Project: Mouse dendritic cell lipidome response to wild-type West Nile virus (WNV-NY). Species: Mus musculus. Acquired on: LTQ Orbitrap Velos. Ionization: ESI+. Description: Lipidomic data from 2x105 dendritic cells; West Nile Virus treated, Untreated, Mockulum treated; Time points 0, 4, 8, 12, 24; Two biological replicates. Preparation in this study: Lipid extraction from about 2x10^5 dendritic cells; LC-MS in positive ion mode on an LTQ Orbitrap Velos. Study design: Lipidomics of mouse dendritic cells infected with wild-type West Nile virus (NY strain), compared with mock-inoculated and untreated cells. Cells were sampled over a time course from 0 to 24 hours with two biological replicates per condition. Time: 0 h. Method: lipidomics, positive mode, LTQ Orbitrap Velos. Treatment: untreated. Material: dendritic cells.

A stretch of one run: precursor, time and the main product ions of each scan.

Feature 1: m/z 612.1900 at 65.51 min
mz,RelativeIntensity [%]
357.0717,100.0
355.0738,68.3
356.0746,39.5
221.0867,20.8
239.0975,19.1
149.0466,15.2
301.0625,14.6
299.0650,14.3
500.2480,13.1
417.0389,13.0
285.0129,11.2
499.2447,9.5
287.0101,8.6
491.0585,8.5

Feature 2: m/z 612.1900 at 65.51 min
mz,RelativeIntensity [%]
357.0776,100.0
355.0932,53.1
356.0951,34.6
555.3445,25.7
556.3480,21.9
579.1714,8.1
595.1802,8.0
373.0985,5.9
221.0429,4.4

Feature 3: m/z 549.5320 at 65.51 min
mz,RelativeIntensity [%]
95.0866,100.0
97.1023,99.1
109.1024,88.6
111.1181,57.4
123.1182,49.3
285.3012,43.6
284.2979,39.2
282.2823,28.6
137.1339,27.0
294.2823,25.4
121.1024,22.4
135.1183,19.4
125.1339,16.7
459.4615,16.1

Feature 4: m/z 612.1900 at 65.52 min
mz,RelativeIntensity [%]
357.0464,100.0
355.0374,62.3
356.0532,39.5
555.3263,23.9
556.3171,23.8
579.1053,11.1
595.1198,10.6
373.0679,6.1
283.0137,4.8
221.0716,4.5
280.9920,4.4

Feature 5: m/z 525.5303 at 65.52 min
mz,RelativeIntensity [%]
469.1223,100.0
239.0485,31.3
449.0751,22.1
95.0866,20.8
337.0269,17.3
470.1268,17.3
109.1022,14.6
123.1181,12.6
399.3498,12.2
431.0654,8.7
450.0780,8.6
363.3261,7.3
269.2705,7.2
97.1026,6.3

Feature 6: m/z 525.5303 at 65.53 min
mz,RelativeIntensity [%]
507.5574,100.0
453.4260,29.8
469.1704,15.0
508.5842,4.9
470.1901,4.8

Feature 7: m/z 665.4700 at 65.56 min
mz,RelativeIntensity [%]
553.3417,100.0
497.2778,90.1
496.2752,68.0
552.3379,46.0
609.4043,42.7
495.2707,13.1
608.4025,11.3
441.2133,7.1
665.4678,6.2
440.2117,4.4
551.3405,4.2

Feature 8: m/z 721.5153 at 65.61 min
mz,RelativeIntensity [%]
184.0750,100.0
507.5648,37.6
451.5492,28.7
703.7935,28.2
420.4599,23.3
631.6858,22.9
580.4436,19.7
185.1129,18.8
381.2889,18.6
505.3434,17.9
549.7587,15.8
423.4966,14.7
648.5768,13.4
694.7976,12.7

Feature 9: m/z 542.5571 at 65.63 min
mz,RelativeIntensity [%]
525.5511,100.0
524.5303,87.7
507.4960,27.4
506.7032,22.5
416.4753,18.5
486.4514,14.7
388.4362,13.4
427.4543,13.4
505.8880,12.9
430.4578,12.3
415.8331,12.1
417.4981,11.7
526.3848,11.7
432.4195,9.6

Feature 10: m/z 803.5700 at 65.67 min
mz,RelativeIntensity [%]
219.1766,100.0
220.1800,69.1
184.0753,47.3
221.1838,14.4
551.3195,10.2
607.3895,9.8
425.3075,8.1
567.7839,7.8
430.8042,6.9
226.9953,6.9
448.7810,6.8
510.0583,6.7
641.9846,6.5
147.1054,6.4

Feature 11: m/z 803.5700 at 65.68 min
mz,RelativeIntensity [%]
219.1332,100.0
220.1208,82.2
786.5873,37.5
221.1289,21.8
785.8749,20.4
730.5468,10.3
203.1456,6.4
768.6189,5.6
729.6091,5.0
750.6033,4.7

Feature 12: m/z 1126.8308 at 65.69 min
mz,RelativeIntensity [%]
498.4647,100.0
686.7028,75.9
1096.3943,71.7
1108.9126,70.2
843.8450,69.6
644.4712,60.6
1092.0786,52.4
1070.9406,45.7
1094.7548,41.3
914.5576,39.6
295.1258,38.3
971.3468,34.9
435.4387,34.8
663.6074,32.3

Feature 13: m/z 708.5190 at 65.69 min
mz,RelativeIntensity [%]
551.3340,100.0
607.3971,71.9
495.2713,55.5
663.4603,17.7
184.0752,5.5

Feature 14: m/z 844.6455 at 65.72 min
mz,RelativeIntensity [%]
184.0751,100.0
182.1921,98.5
788.3428,76.6
732.2831,22.2
789.3457,14.7
676.2188,8.8
768.3754,8.7
187.2254,7.1
747.7159,7.1
495.2509,7.1
204.1662,6.7
306.1874,6.6
540.4766,6.5
507.5402,6.3

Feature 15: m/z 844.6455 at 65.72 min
mz,RelativeIntensity [%]
182.1830,100.0
788.4402,93.7
789.5220,26.2
787.2753,13.4
826.8911,12.4
827.7930,8.8
732.4916,7.1
825.8798,7.0
682.7915,6.6
639.4189,5.3
809.8832,4.1

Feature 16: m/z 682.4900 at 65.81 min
mz,RelativeIntensity [%]
665.6326,100.0
664.8564,71.8
502.6026,35.6
637.3897,32.5
269.2256,30.4
493.5716,30.4
673.7333,28.5
297.2762,23.8
451.5231,21.3
264.2792,21.0
430.3221,20.1
423.4640,20.0
329.2648,19.9
369.2023,16.1

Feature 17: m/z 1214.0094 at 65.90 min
mz,RelativeIntensity [%]
551.7100,100.0
1178.4321,11.9
309.2922,10.8
1196.0909,9.7
914.6997,9.5
550.6187,8.3
430.3405,8.0
1101.4482,7.8
876.5967,7.1
708.7504,6.8
536.3758,6.5
782.6029,6.4
1176.9513,6.2
637.3972,6.0

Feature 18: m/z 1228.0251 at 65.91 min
mz,RelativeIntensity [%]
565.6191,100.0
1193.0624,27.0
795.9745,10.7
839.8420,10.7
1021.9543,9.6
1210.3763,8.7
829.7185,7.1
1162.5322,6.1
495.5240,6.1
990.8169,5.4
544.5370,4.5
865.9232,4.5
974.7279,4.4
752.8633,4.4

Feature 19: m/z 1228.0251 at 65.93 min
mz,RelativeIntensity [%]
565.6493,100.0
1209.8790,34.1
564.8041,28.2
563.7513,17.1
1193.2567,17.0
685.5562,16.0
839.5382,14.5
662.7156,14.5
1211.0896,10.9
1167.7709,10.3
1163.6261,10.1
986.5164,10.1
308.2620,8.8
1095.5103,8.7

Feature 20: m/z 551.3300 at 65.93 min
mz,RelativeIntensity [%]
495.2716,100.0
439.2080,29.7
551.3347,13.5
296.2980,10.8
282.2824,10.7
313.3247,9.3
299.3092,9.0
310.3139,7.3
268.2666,7.1
285.2930,6.6
327.3407,6.3
295.3141,4.3
281.2984,4.0

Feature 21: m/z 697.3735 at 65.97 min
mz,RelativeIntensity [%]
323.2694,100.0
680.2494,88.6
339.9570,34.2
305.2915,17.4
641.4280,8.9
678.9410,7.6

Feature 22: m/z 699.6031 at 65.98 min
mz,RelativeIntensity [%]
429.3296,100.0
681.5790,44.0
357.2772,41.6
375.2526,15.4
269.2931,4.3

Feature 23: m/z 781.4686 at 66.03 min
mz,RelativeIntensity [%]
340.0083,100.0
95.0866,73.5
97.1023,44.6
109.1026,40.0
111.1183,35.1
123.1178,23.5
184.0751,18.0
137.1342,10.9
495.2504,9.2
728.9595,7.7
389.2945,7.7
325.6762,6.6
158.0520,6.5
308.9529,6.4

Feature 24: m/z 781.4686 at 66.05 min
mz,RelativeIntensity [%]
407.3812,100.0
389.3929,46.9
764.1793,35.1
640.5958,18.8
340.0887,16.8

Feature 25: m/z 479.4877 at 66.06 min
mz,RelativeIntensity [%]
425.4546,100.0
405.4391,18.3
461.4895,7.6
407.4632,7.6
387.4328,5.0
389.4187,4.8
426.0997,4.2

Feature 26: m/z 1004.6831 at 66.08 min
mz,RelativeIntensity [%]
948.6410,100.0
786.5447,43.1
219.1560,42.7
892.5115,24.5
550.4038,21.4
384.3518,18.5
309.2809,16.9
986.9308,14.4
986.3147,12.8
568.3483,11.9
640.4204,11.6
752.5270,10.8
466.3390,10.8
730.5869,10.7

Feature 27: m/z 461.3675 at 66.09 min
mz,RelativeIntensity [%]
289.1155,100.0
303.1704,95.8
141.0987,61.6
443.4627,59.5
155.0976,52.8
307.1778,46.4
99.0710,43.2
85.0928,36.4
321.1632,28.4
149.0854,8.8
405.4314,5.2
433.4817,4.8
444.2892,4.5

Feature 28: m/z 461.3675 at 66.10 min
mz,RelativeIntensity [%]
289.1541,100.0
303.0705,82.6
141.0555,68.9
443.4563,58.3
307.1479,47.6
155.0891,47.0
99.0740,41.0
321.1878,37.9
148.9910,13.9
442.8050,7.1
433.2790,6.2
287.7661,6.0
444.3626,5.9
113.0545,5.7

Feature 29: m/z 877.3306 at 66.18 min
mz,RelativeIntensity [%]
859.9203,100.0
577.6610,52.1
821.7286,30.8
842.5571,28.3
578.5668,26.9
858.7115,24.2
816.8684,17.7
860.8861,15.7
820.9744,14.3
806.0134,14.1
603.5367,13.7
565.7819,12.5
765.0823,12.3
604.5981,11.5

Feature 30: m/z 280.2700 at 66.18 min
mz,RelativeIntensity [%]
263.2397,100.0
280.2666,96.8
245.2291,83.5
95.0866,37.1
109.1024,33.2
123.1182,23.4
114.0926,18.2
97.1023,17.7
135.1182,15.5
147.1184,15.2
149.1341,15.1
161.1342,14.5
121.1025,14.3
165.1656,13.9

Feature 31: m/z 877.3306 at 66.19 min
mz,RelativeIntensity [%]
859.7358,100.0
577.5717,58.2
860.3514,41.7
821.6273,34.4
578.6350,34.0
670.6327,27.7
842.9192,26.9
604.7455,19.1
805.8478,16.9
860.9557,16.7
423.4739,14.7
824.4543,12.3
841.9458,11.8
409.4987,11.7

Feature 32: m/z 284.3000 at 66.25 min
mz,RelativeIntensity [%]
267.2700,100.0
249.2862,57.1
266.2797,36.1
248.2401,13.4
256.2590,9.8

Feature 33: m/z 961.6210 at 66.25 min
mz,RelativeIntensity [%]
309.2832,100.0
315.3142,85.9
314.3047,54.6
373.0521,41.4
476.0085,38.5
560.0195,32.7
102.1130,29.4
112.9280,29.3
728.3471,29.0
571.5287,29.0

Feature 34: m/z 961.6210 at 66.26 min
mz,RelativeIntensity [%]
944.9200,100.0
926.8822,44.5
905.5581,36.3
943.7762,35.8
653.4589,35.3
310.3696,22.0
809.7030,21.9
577.7168,13.7
739.6886,13.4
307.0812,13.2
876.5690,12.3
889.8245,10.6
761.6185,10.3
903.6740,10.3

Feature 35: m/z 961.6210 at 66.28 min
mz,RelativeIntensity [%]
944.8838,100.0
309.3548,53.4
926.9554,50.4
905.7590,49.0
943.2190,30.1
310.2445,23.4
950.7809,21.2
648.6304,21.0
943.8223,19.4
889.7043,18.6
755.5045,16.4
529.4440,15.7
931.6049,13.3
863.6628,13.1

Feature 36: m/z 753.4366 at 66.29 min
mz,RelativeIntensity [%]
379.4119,100.0
392.3152,55.0
393.3476,51.5
361.4421,44.8
735.7571,43.3
736.5702,38.0
340.0966,20.8
364.3131,8.9
734.6140,8.4
362.3428,8.1
612.7010,7.1
390.3681,5.2
536.5005,5.0
365.4001,4.6

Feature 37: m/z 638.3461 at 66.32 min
mz,RelativeIntensity [%]
582.2523,100.0
526.1890,25.6
311.2976,18.9
283.2662,18.7
581.2487,13.4
394.0936,10.1
393.0898,9.7
525.1849,8.9

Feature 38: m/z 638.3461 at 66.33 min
mz,RelativeIntensity [%]
582.2875,100.0
621.4735,25.7
581.2918,19.8
620.7880,9.5
311.2735,7.1
283.2369,6.3
526.3036,4.1

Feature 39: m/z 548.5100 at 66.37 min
mz,RelativeIntensity [%]
284.2977,100.0
282.2821,60.0
265.2552,19.7
247.2448,11.8
264.2715,10.2
281.2974,5.5
530.5293,4.5
310.3308,4.2
309.3296,4.0

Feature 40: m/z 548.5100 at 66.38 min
mz,RelativeIntensity [%]
282.2350,100.0
284.2572,73.8
530.5186,55.7
475.4395,24.8
531.5881,14.1
265.2100,11.3
283.1771,4.9
247.2457,4.3
310.2933,4.2

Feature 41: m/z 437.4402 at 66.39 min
mz,RelativeIntensity [%]
437.4404,100.0
383.3928,48.1
95.0867,11.3
97.1023,9.7
109.1025,9.4
111.1181,7.1
123.1182,6.4
137.1340,3.8
365.3812,3.3
139.1133,2.8
125.1339,2.5
149.1342,2.5
153.1291,2.4
135.1185,2.3

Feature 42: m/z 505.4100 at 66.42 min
mz,RelativeIntensity [%]
109.1022,100.0
111.1181,94.6
95.0867,91.8
97.1023,83.5
123.1182,52.9
240.2709,44.1
137.1341,38.7
125.1332,38.4
369.1862,37.1
108.0460,30.6
433.4078,29.1
149.1346,27.7
157.8341,24.9
490.4046,23.2

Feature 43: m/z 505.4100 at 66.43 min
mz,RelativeIntensity [%]
487.5771,100.0
488.4455,41.7
449.8352,8.7
433.4564,8.5
486.5777,7.7
474.3295,6.5
241.2565,5.8
369.1560,5.5

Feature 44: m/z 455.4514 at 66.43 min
mz,RelativeIntensity [%]
97.1019,100.0
370.8810,65.9
121.1030,61.9
95.0866,49.9
135.1171,48.8
111.1180,43.8
437.4271,43.6
109.1022,39.5
111.0452,39.3
125.0966,33.5
390.8065,33.0
406.2765,30.8

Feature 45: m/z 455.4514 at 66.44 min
mz,RelativeIntensity [%]
437.4744,100.0
383.3081,23.4
438.5034,12.5
399.2389,7.7
343.3945,6.8
314.3362,4.7

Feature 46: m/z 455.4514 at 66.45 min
mz,RelativeIntensity [%]
437.4515,100.0
383.4073,20.3
315.3828,8.3
438.4453,7.6
399.4818,6.9
342.3544,4.6
435.4951,4.1

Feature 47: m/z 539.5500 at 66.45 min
mz,RelativeIntensity [%]
300.3122,100.0
283.2852,99.4
282.2827,61.4
284.2887,49.5
299.3090,48.5
301.3152,46.8
281.2982,26.3
311.3163,21.3
255.2542,19.6
95.0866,15.1
272.2803,14.5
254.2528,14.3
109.1026,14.0
328.3450,12.7

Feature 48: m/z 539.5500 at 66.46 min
mz,RelativeIntensity [%]
521.5193,100.0
282.2928,84.5
281.2842,58.8
283.2446,31.8
467.4599,27.4
300.2732,26.8
522.3649,19.6
310.3011,18.8
299.3092,16.1
254.2460,15.7
520.5891,15.1
309.2939,10.1
253.2534,10.0
311.3248,8.7

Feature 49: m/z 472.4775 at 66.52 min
mz,RelativeIntensity [%]
454.5414,100.0
455.4346,81.2
403.3279,29.9
364.3694,23.7
412.2886,23.7
279.1320,23.4
360.3651,22.5
247.2155,19.7
339.4204,19.6
346.4228,16.7
463.7115,16.6
305.1491,14.4
428.4399,13.3
392.4107,13.3

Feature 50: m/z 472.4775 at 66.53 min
mz,RelativeIntensity [%]
455.4215,100.0
454.4713,73.6
346.3317,34.4
427.5030,24.9
417.0811,24.1
206.2325,21.1
249.2885,18.4
436.6799,14.3
245.2564,13.3
219.2575,12.9
247.2726,12.9
193.2412,12.6
399.4100,11.4
426.4262,11.2

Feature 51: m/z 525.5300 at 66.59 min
mz,RelativeIntensity [%]
469.1229,100.0
449.0748,40.8
239.0489,36.5
337.0262,21.7
470.1247,18.5
431.0674,16.8
450.0782,16.3
413.0601,15.4
457.2564,10.5
268.3017,9.6
227.0471,8.4
283.2861,7.8
141.0717,7.6
159.0820,7.4

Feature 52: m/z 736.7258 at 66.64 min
mz,RelativeIntensity [%]
184.0172,100.0
719.7321,92.2
736.7284,71.5
701.6829,44.6
718.6493,42.7
185.0997,18.2
708.9219,13.8
480.5507,10.0
680.5880,10.0
508.7781,7.0
678.5817,6.9
663.4867,6.6
437.4652,6.4
613.7101,6.4

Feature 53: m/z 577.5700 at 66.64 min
mz,RelativeIntensity [%]
577.5646,100.0
560.5378,41.1
295.2859,28.4
294.2824,25.5
283.2857,19.9
282.2826,16.1
311.3094,16.1
559.5338,12.0
296.2885,11.5
312.3125,11.2
284.2888,7.8
327.3406,7.7
310.3140,7.3
313.3169,4.2

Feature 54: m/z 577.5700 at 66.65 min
mz,RelativeIntensity [%]
559.6077,100.0
560.5679,97.9
295.2927,28.3
294.3021,20.0
283.2871,13.0
282.2940,10.3
311.3310,10.0
309.3510,9.8
293.3354,9.7
312.3451,8.9
296.2668,8.4
321.3501,5.0
284.2863,4.3
313.3289,4.3

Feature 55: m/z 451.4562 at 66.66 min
mz,RelativeIntensity [%]
451.4561,100.0
397.4081,59.0
142.1605,31.2
97.1023,18.8
95.0867,18.2
184.1716,15.6
109.1024,15.0
111.1182,10.9
123.1182,10.6
143.1639,7.9
137.1339,5.3
125.1339,4.8
185.1752,4.6
135.1183,4.4

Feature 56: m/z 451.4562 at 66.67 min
mz,RelativeIntensity [%]
397.4064,100.0
377.4112,14.8
184.1850,8.3
379.4107,6.9
142.1164,6.7
433.4483,5.5
359.3683,4.7

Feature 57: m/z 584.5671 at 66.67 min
mz,RelativeIntensity [%]
548.6161,100.0
109.1021,85.6
450.9849,84.9
219.1779,82.2
95.0864,68.4
126.0875,61.8
346.7730,57.2
372.8920,52.3
125.9385,50.8

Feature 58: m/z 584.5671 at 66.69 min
mz,RelativeIntensity [%]
566.5548,100.0
451.5384,79.4
567.4751,57.4
171.0551,25.5
507.4846,18.8
465.5590,18.7
512.5423,17.1
479.5687,14.0
423.5024,12.2
548.6499,12.0
521.4042,8.8
199.2079,8.7
475.8967,8.5
527.9831,8.5

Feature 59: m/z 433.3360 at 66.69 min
mz,RelativeIntensity [%]
149.0249,100.0
244.9997,74.0
147.1183,47.4
377.0946,34.5
95.0864,32.0
154.1245,30.0
98.9852,28.4
321.0313,27.5
97.1022,25.1
109.1021,19.5
171.1512,18.5
111.1180,16.9
415.4306,15.0
123.1183,11.7

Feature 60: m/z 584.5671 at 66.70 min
mz,RelativeIntensity [%]
566.5400,100.0
451.4858,53.8
567.5173,49.3
465.5563,25.0
507.6082,20.8
171.0385,18.1
423.4633,15.2
476.4917,14.2
479.4966,12.4
521.5853,11.5
539.6094,11.4
548.6898,11.3
512.4656,11.1
529.3181,7.9

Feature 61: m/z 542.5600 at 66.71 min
mz,RelativeIntensity [%]
524.4911,100.0
282.2833,73.9
515.4213,63.7
341.1346,59.7
216.0800,57.8
231.7399,56.9
289.7349,54.5
206.9439,50.9
120.0650,47.1

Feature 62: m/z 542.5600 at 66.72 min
mz,RelativeIntensity [%]
525.4793,100.0
542.5523,92.2
524.5836,57.3
465.5662,24.3
507.3487,20.9
506.4697,16.7
451.4786,10.6
395.4436,9.7
367.4452,8.2
434.4896,8.1
409.2861,7.6
526.2257,7.4
423.4775,7.2
495.4609,7.2

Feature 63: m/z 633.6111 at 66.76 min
mz,RelativeIntensity [%]
615.6109,100.0
616.5839,14.7
614.6971,14.4
264.3069,14.2
575.5861,13.0
597.7514,8.2
561.6093,6.6
283.3490,6.4
349.2025,5.6
543.6498,5.6
587.6072,5.2
573.5473,4.7
377.3002,4.5
598.7929,4.0

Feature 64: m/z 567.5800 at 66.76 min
mz,RelativeIntensity [%]
283.2852,100.0
300.3121,92.7
328.3434,91.7
311.3159,89.0
312.3200,67.3
329.3471,53.7
284.2885,51.8
282.2829,51.5
299.3087,51.2
567.5807,47.6
301.3154,45.6
327.3396,40.6
310.3107,40.2
310.3353,34.6

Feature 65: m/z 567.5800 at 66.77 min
mz,RelativeIntensity [%]
310.3658,100.0
282.3032,91.4
311.3371,69.0
283.2927,52.9
281.3326,50.6
309.3374,43.5
549.6517,36.0
328.3713,29.7
300.3351,25.3
329.3459,20.6
327.3381,14.7
299.3370,13.9
301.3412,12.5
312.3076,10.7

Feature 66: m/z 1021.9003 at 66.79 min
mz,RelativeIntensity [%]
1003.9597,100.0
1004.8420,75.6
604.9947,71.2
910.0494,61.7
769.3491,50.3
978.5972,50.3
664.7278,44.0
663.7693,42.5
607.7625,42.0
966.5569,41.3
931.7905,40.9
528.3783,39.3
719.8986,36.6
766.9435,36.2

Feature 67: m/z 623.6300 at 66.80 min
mz,RelativeIntensity [%]
417.1632,100.0
117.0113,38.8
361.1004,33.8
511.1961,20.2
353.1914,17.0
387.1516,15.6
434.1619,15.1
510.1948,12.3
567.2606,11.9
565.5734,11.6
272.2116,11.1
273.2142,9.6
435.1646,9.1
371.2028,8.7

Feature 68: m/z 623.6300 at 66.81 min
mz,RelativeIntensity [%]
417.1445,100.0
567.3150,45.2
565.6528,26.3
361.0773,15.1
511.2061,14.0
566.5737,11.9
605.5635,11.1
510.2478,9.4
337.2281,5.7
551.5521,5.7
417.7715,5.1

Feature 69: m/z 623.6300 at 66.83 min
mz,RelativeIntensity [%]
417.1869,100.0
567.3159,48.7
565.6515,42.2
511.2580,17.0
361.1506,13.5
605.6184,12.6
566.4971,12.2
510.2568,9.1
337.3116,7.4
435.2951,5.4
551.6361,5.3
434.3050,4.3

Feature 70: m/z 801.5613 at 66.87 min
mz,RelativeIntensity [%]
219.1022,100.0
183.9736,28.4
784.6565,20.6
783.9303,18.6
728.3823,10.4
203.1057,6.2

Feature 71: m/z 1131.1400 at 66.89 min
mz,RelativeIntensity [%]
1112.8152,100.0
1113.7759,85.4
1074.8912,84.6
1096.2255,63.2
1119.5598,53.3
383.2079,50.3
565.6552,48.3
962.2975,42.4
903.6570,32.5
591.5973,31.2
685.6266,31.1
703.5240,30.1
769.7223,29.3
715.6086,29.1

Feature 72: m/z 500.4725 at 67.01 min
mz,RelativeIntensity [%]
423.4452,100.0
115.0509,17.5
483.5097,13.9
482.7664,7.9

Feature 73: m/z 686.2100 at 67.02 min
mz,RelativeIntensity [%]
361.0300,100.0
359.0321,91.2
149.0465,73.2
225.0453,56.4
360.0327,48.1
221.0867,40.4
285.0127,39.6
239.0974,37.6
343.0200,31.6
167.0572,31.3
341.0212,30.4
357.0718,29.0
299.0649,26.2
355.0737,24.1

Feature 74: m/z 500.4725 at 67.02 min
mz,RelativeIntensity [%]
423.4756,100.0
483.3845,18.6
115.0357,14.6
395.3489,6.9
482.4319,4.0

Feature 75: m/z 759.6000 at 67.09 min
mz,RelativeIntensity [%]
195.0382,100.0
184.0753,63.6
116.9693,27.2
185.0788,4.8

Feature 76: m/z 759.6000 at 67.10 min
mz,RelativeIntensity [%]
194.9845,100.0
565.6049,42.8
184.0408,23.6
741.7478,15.4
504.2259,13.1
281.0431,11.1
503.1978,9.0
429.0763,6.0
430.1481,5.7
281.9749,4.1

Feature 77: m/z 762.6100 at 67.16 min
mz,RelativeIntensity [%]
183.9913,100.0
184.9358,4.3

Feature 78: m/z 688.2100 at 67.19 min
mz,RelativeIntensity [%]
361.0300,100.0
357.0714,51.8
363.0272,40.2
149.0465,36.9
362.0307,36.5
360.0324,34.2
343.0199,32.4
431.0913,30.5
225.0455,30.4
433.0903,28.2
359.0648,27.4
359.0416,26.5
221.0869,22.8
358.0727,22.3

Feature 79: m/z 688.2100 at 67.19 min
mz,RelativeIntensity [%]
431.1224,100.0
433.1322,84.9
432.1168,58.5
430.1618,26.1
343.1075,17.3
357.1151,17.3
429.1468,16.2
345.0490,10.2
359.1931,10.2
358.1231,8.9
356.2021,7.0
344.1030,6.7
342.0731,6.6
355.2103,5.7

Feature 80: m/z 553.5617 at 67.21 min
mz,RelativeIntensity [%]
95.0866,100.0
109.1026,69.0
297.2995,66.6
283.2856,57.5
123.1182,52.5
314.3298,51.9
97.1024,47.7
391.3584,41.2
427.3823,40.5
298.3035,40.3
497.2732,37.3
312.3223,34.9
296.2948,33.0
517.4688,32.7

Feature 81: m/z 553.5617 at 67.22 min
mz,RelativeIntensity [%]
481.5002,100.0
535.5638,98.0
517.5544,63.5
497.3396,16.0
463.5359,11.7
536.6688,11.2
310.3284,8.5
240.3016,7.9
311.3713,7.8
297.3068,7.3
269.3220,7.0
239.2328,4.6
241.2977,4.4
268.3006,4.1

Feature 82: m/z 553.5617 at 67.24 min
mz,RelativeIntensity [%]
535.5181,100.0
481.4513,87.9
517.5790,50.7
409.3952,15.3
297.3141,12.4
497.3375,9.0
310.3853,8.3
536.1412,7.9
311.3837,6.6
240.3006,6.4
300.3430,4.3
482.4886,4.3
269.3065,4.1

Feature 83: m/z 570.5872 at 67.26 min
mz,RelativeIntensity [%]
570.5842,100.0
553.5349,45.4
552.4834,25.6
514.4000,18.0
423.4121,13.8
451.5385,13.3
513.6854,6.6
493.5357,6.2
174.1927,6.0
510.4443,5.6
472.5503,5.5
534.5833,5.5
339.3261,5.4
496.2007,5.4

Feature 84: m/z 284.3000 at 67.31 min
mz,RelativeIntensity [%]
267.2485,100.0
266.2533,61.6
249.2195,49.3
248.2384,27.5
256.2489,12.5
158.2028,7.0
247.3061,6.0

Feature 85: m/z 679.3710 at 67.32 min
mz,RelativeIntensity [%]
661.6390,100.0
451.5374,81.2
437.5132,58.7
662.6170,42.5
660.8476,37.6
607.6156,26.8
507.6893,23.6
297.3485,21.5
423.4635,20.3
623.4293,16.8
479.5760,16.1
606.9540,14.6
213.1073,13.2
551.3400,11.5

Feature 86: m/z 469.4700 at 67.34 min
mz,RelativeIntensity [%]
329.1755,100.0
413.0587,36.8
239.0493,17.5
171.0070,12.9
95.0869,9.2
227.0502,8.4
97.1021,7.8
240.2703,7.0
123.1189,6.7
135.1188,6.0
166.9297,4.9

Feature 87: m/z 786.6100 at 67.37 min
mz,RelativeIntensity [%]
183.9879,100.0
731.2993,30.9
645.6372,10.2
768.7965,7.2

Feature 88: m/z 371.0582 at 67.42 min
mz,RelativeIntensity [%]
329.0253,100.0
195.0295,21.8
353.0536,17.3
295.0076,11.6
355.1182,9.2
311.0068,8.2
259.1699,4.0

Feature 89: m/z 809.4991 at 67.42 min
mz,RelativeIntensity [%]
184.0753,100.0
340.0084,78.9
95.0866,43.4
97.1023,33.6
109.1024,32.5
111.1181,20.9
123.1180,19.3
125.1334,9.5
185.0798,6.6
137.1334,5.4

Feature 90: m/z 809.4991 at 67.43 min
mz,RelativeIntensity [%]
435.4356,100.0
417.4523,52.2
339.9860,18.9
792.6201,14.8
791.9661,14.6
184.1058,6.0
749.5112,4.8

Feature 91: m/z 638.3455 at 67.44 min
mz,RelativeIntensity [%]
582.2518,100.0
526.1886,69.7
393.0903,49.1
337.0267,46.7
394.0938,41.0
311.2971,40.2
283.2658,37.9
525.1841,24.4
338.0308,21.6
147.1181,12.5
581.2476,12.2
470.1260,11.3
239.0504,6.9
469.1233,5.2
